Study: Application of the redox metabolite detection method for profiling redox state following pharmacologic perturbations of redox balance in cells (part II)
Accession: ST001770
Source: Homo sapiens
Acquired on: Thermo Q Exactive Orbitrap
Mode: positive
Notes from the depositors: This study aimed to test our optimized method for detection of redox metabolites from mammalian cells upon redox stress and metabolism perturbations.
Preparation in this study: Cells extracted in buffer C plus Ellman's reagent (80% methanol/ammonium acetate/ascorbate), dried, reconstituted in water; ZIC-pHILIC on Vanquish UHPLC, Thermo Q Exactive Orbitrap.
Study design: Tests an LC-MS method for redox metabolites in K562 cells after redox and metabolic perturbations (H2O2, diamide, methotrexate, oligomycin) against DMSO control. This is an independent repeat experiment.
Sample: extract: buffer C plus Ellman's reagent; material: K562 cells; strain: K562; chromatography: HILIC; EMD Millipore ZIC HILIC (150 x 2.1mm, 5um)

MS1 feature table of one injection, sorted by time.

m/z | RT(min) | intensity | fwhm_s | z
454.292 | 1.89 | 6.3e5 | 11 | -
510.355 | 1.89 | 5.9e5 | 15 | -
191.164 | 1.89 | 5.6e5 | 8 | -
152.047 | 1.89 | 4.2e5 | 13 | -
776.607 | 1.89 | 3.6e5 | 13 | -
239.127 | 1.89 | 3.2e5 | 8 | -
213.098 | 1.89 | 2.8e5 | 8 | -
144.138 | 1.89 | 2.7e5 | 8 | -
308.206 | 1.89 | 1.3e5 | 6 | -
209.153 | 1.93 | 7.5e5 | 11 | -
228.195 | 1.93 | 5.9e5 | 26 | -
356.351 | 1.93 | 4.2e5 | 15 | -
161.040 | 1.96 | 4.5e5 | 11 | -
241.169 | 1.96 | 3.8e5 | 11 | -
142.032 | 2.00 | 9.0e5 | 11 | -
669.203 | 2.00 | 8.8e5 | 13 | 1
91.053 | 2.00 | 7.9e5 | 11 | -
116.033 | 2.00 | 5.8e5 | 8 | -
494.140 | 2.00 | 5.6e5 | 11 | -
95.040 | 2.00 | 4.5e5 | 11 | -
251.185 | 2.00 | 3.7e5 | 11 | -
438.169 | 2.03 | 7.3e5 | 9 | -
843.662 | 2.03 | 5.9e5 | 17 | -
476.305 | 2.03 | 5.8e5 | 13 | -
815.689 | 2.03 | 4.4e5 | 39 | -
220.133 | 2.03 | 4.4e5 | 9 | -
755.537 | 2.03 | 3.6e5 | 13 | -
300.289 | 2.03 | 3.1e5 | 19 | -
796.581 | 2.03 | 3.1e5 | 11 | -
432.309 | 2.07 | 9.0e5 | 13 | -
450.320 | 2.07 | 8.0e5 | 13 | -
468.307 | 2.07 | 5.5e5 | 21 | -
244.190 | 2.07 | 4.6e5 | 9 | -
82.955 | 2.07 | 3.2e5 | 15 | -
184.181 | 2.07 | 3.1e5 | 52 | -
240.232 | 2.07 | 3.0e5 | 11 | -
798.597 | 2.07 | 2.8e5 | 26 | -
356.279 | 2.07 | 2.6e5 | 43 | -
308.169 | 2.07 | 2.1e5 | 6 | -
433.330 | 2.07 | 1.9e5 | 9 | -
190.145 | 2.07 | 1.8e5 | 24 | -
226.180 | 2.11 | 6.7e5 | 9 | -
495.378 | 2.11 | 4.7e5 | 11 | -
414.299 | 2.11 | 4.4e5 | 11 | -
676.545 | 2.11 | 4.3e5 | 6 | -
686.229 | 2.11 | 3.3e5 | 9 | -
726.538 | 2.11 | 3.3e5 | 13 | -
841.648 | 2.11 | 3.2e5 | 13 | -
577.517 | 2.11 | 3.2e5 | 21 | -
737.579 | 2.11 | 3.0e5 | 15 | -
822.631 | 2.11 | 2.9e5 | 11 | -
87.175 | 2.11 | 1.4e5 | 9 | -
86.951 | 2.11 | 1.2e5 | 13 | -
382.215 | 2.14 | 6.3e5 | 9 | -
274.273 | 2.14 | 4.9e5 | 15 | -
431.383 | 2.14 | 2.9e5 | 37 | -
193.143 | 2.14 | 2.7e5 | 9 | -
657.233 | 2.14 | 2.3e5 | 19 | -
141.138 | 2.14 | 2.2e5 | 41 | -
804.551 | 2.14 | 2.0e5 | 13 | -
145.170 | 2.14 | 1.6e5 | 34 | -
732.579 | 2.14 | 1.6e5 | 9 | -
315.263 | 2.18 | 6.5e5 | 9 | -
516.008 | 2.18 | 4.4e5 | 9 | -
464.372 | 2.18 | 4.3e5 | 34 | -
167.154 | 2.18 | 4.1e5 | 56 | -
801.618 | 2.18 | 2.5e5 | 22 | -
759.632 | 2.18 | 2.4e5 | 37 | -
302.305 | 2.18 | 2.1e5 | 13 | -
870.690 | 2.18 | 2.0e5 | 22 | -
79.841 | 2.18 | 1.2e5 | 24 | -
328.232 | 2.21 | 9.4e5 | 6 | -
219.112 | 2.21 | 4.8e5 | 9 | -
619.162 | 2.21 | 4.4e5 | 15 | -
202.086 | 2.21 | 3.7e5 | 11 | -
185.165 | 2.21 | 2.9e5 | 43 | -
396.158 | 2.21 | 2.7e5 | 9 | -
238.227 | 2.21 | 1.3e5 | 26 | -
778.536 | 2.21 | 1.2e5 | 13 | -
844.671 | 2.21 | 1.2e5 | 22 | -
222.031 | 2.25 | 6.9e5 | 9 | -
601.268 | 2.25 | 6.7e5 | 9 | 1
196.097 | 2.25 | 6.3e5 | 11 | -
550.161 | 2.25 | 3.7e5 | 9 | -
158.154 | 2.25 | 2.8e5 | 43 | -
279.101 | 2.25 | 2.1e5 | 39 | -
136.076 | 2.25 | 1.7e5 | 13 | -
401.340 | 2.25 | 1.2e5 | 13 | -
184.060 | 2.28 | 8.4e5 | 13 | -
454.109 | 2.28 | 5.4e5 | 11 | -
433.330 | 2.28 | 1.6e5 | 28 | -
700.525 | 2.28 | 1.6e5 | 19 | -
204.123 | 2.28 | 1.5e5 | 22 | -
796.579 | 2.28 | 1.5e5 | 28 | -
194.085 | 2.32 | 2.3e5 | 22 | -
190.107 | 2.32 | 2.1e5 | 26 | -
129.138 | 2.32 | 1.8e5 | 28 | -
272.112 | 2.32 | 1.8e5 | 11 | -
115.123 | 2.32 | 1.7e5 | 41 | -
313.143 | 2.32 | 1.4e5 | 30 | -
274.201 | 2.32 | 1.3e5 | 15 | -
199.169 | 2.32 | 1.1e5 | 9 | -
741.525 | 2.32 | 1.1e5 | 22 | -
90.513 | 2.32 | 9.9e4 | 9 | -
213.098 | 2.36 | 3.5e5 | 39 | -
144.982 | 2.36 | 2.8e5 | 43 | -
761.657 | 2.36 | 2.8e5 | 19 | -
761.643 | 2.36 | 2.2e5 | 11 | -
177.112 | 2.36 | 2.1e5 | 13 | -
296.135 | 2.36 | 1.5e5 | 13 | -
136.021 | 2.36 | 1.2e5 | 9 | -
610.182 | 2.36 | 1.1e5 | 24 | -
100.076 | 2.36 | 9.2e4 | 9 | -
731.575 | 2.36 | 8.2e4 | 9 | -
240.180 | 2.39 | 9.9e5 | 13 | -
152.047 | 2.39 | 4.8e5 | 41 | -
212.149 | 2.39 | 3.2e5 | 13 | -
536.165 | 2.39 | 1.9e5 | 34 | 1
760.675 | 2.39 | 1.8e5 | 11 | -
144.048 | 2.39 | 1.5e5 | 9 | -
374.062 | 2.39 | 1.4e5 | 17 | -
100.112 | 2.39 | 1.2e5 | 9 | -
783.066 | 2.39 | 1.1e5 | 13 | -
839.628 | 2.39 | 1.1e5 | 13 | -
778.570 | 2.39 | 8.9e4 | 19 | -
798.538 | 2.43 | 2.7e5 | 39 | -
428.275 | 2.43 | 2.6e5 | 37 | -
267.145 | 2.43 | 2.5e5 | 17 | -
214.091 | 2.43 | 2.2e5 | 39 | -
725.556 | 2.43 | 2.1e5 | 30 | -
308.069 | 2.43 | 2.1e5 | 20 | -
251.000 | 2.43 | 1.3e5 | 32 | -
169.133 | 2.43 | 1.3e5 | 17 | -
158.117 | 2.43 | 1.2e5 | 24 | -
239.066 | 2.43 | 1.2e5 | 13 | -
178.086 | 2.43 | 1.1e5 | 15 | -
132.102 | 2.43 | 8.7e4 | 13 | -
308.206 | 2.43 | 7.8e4 | 6 | -
339.263 | 2.46 | 7.5e5 | 41 | 1
202.180 | 2.46 | 7.1e5 | 54 | -
127.039 | 2.46 | 6.3e5 | 11 | -
764.596 | 2.46 | 2.4e5 | 15 | -
82.955 | 2.46 | 1.7e5 | 19 | -
488.357 | 2.46 | 1.3e5 | 17 | -
737.578 | 2.46 | 1.1e5 | 9 | -
140.126 | 2.46 | 1.1e5 | 9 | -
513.356 | 2.46 | 9.1e4 | 11 | -
172.115 | 2.50 | 3.9e5 | 45 | -
130.050 | 2.50 | 2.1e5 | 37 | -
83.060 | 2.50 | 1.6e5 | 28 | -
333.334 | 2.50 | 1.5e5 | 19 | -
146.980 | 2.50 | 1.3e5 | 24 | -
167.081 | 2.50 | 1.3e5 | 11 | -
183.078 | 2.50 | 1.2e5 | 17 | -
753.558 | 2.50 | 1.2e5 | 13 | -
158.165 | 2.50 | 1.2e5 | 26 | -
198.127 | 2.50 | 1.1e5 | 24 | -
158.096 | 2.50 | 1.0e5 | 17 | -
312.325 | 2.50 | 1.0e5 | 9 | -
173.201 | 2.50 | 9.1e4 | 11 | -
282.122 | 2.50 | 9.0e4 | 11 | -
242.284 | 2.50 | 8.9e4 | 9 | -
197.081 | 2.54 | 3.4e5 | 13 | -
181.026 | 2.54 | 2.6e5 | 9 | -
104.070 | 2.54 | 2.2e5 | 28 | -
244.190 | 2.54 | 1.4e5 | 24 | -
136.021 | 2.54 | 1.1e5 | 9 | -
664.460 | 2.54 | 9.4e4 | 15 | -
74.113 | 2.54 | 8.5e4 | 19 | -
90.091 | 2.54 | 6.4e4 | 11 | -
154.044 | 2.57 | 2.2e5 | 37 | -
159.149 | 2.57 | 1.9e5 | 37 | -
123.091 | 2.57 | 1.8e5 | 28 | -
372.065 | 2.57 | 1.7e5 | 19 | -
620.435 | 2.57 | 1.1e5 | 13 | -
147.091 | 2.57 | 1.0e5 | 15 | -
280.175 | 2.57 | 9.8e4 | 9 | -
203.183 | 2.57 | 8.3e4 | 11 | -
515.169 | 2.61 | 5.1e5 | 32 | 1
189.098 | 2.61 | 4.8e5 | 11 | -
234.076 | 2.61 | 3.1e5 | 30 | -
125.071 | 2.61 | 2.5e5 | 15 | -
331.001 | 2.61 | 2.3e5 | 28 | -
87.623 | 2.61 | 1.8e5 | 11 | -
161.096 | 2.61 | 1.6e5 | 26 | -
191.164 | 2.61 | 1.4e5 | 28 | -
143.154 | 2.61 | 1.3e5 | 22 | -
219.174 | 2.61 | 1.2e5 | 26 | -
205.086 | 2.61 | 1.0e5 | 11 | -
142.122 | 2.61 | 8.6e4 | 9 | -
250.050 | 2.61 | 8.2e4 | 17 | -
214.253 | 2.61 | 7.6e4 | 9 | -
172.152 | 2.61 | 6.3e4 | 9 | -
72.044 | 2.64 | 6.6e5 | 6 | -
260.185 | 2.64 | 3.8e5 | 17 | -
277.198 | 2.64 | 3.7e5 | 43 | -
229.154 | 2.64 | 2.7e5 | 15 | -
425.137 | 2.64 | 2.6e5 | 15 | -
131.162 | 2.64 | 2.0e5 | 41 | -
372.096 | 2.64 | 1.8e5 | 11 | -
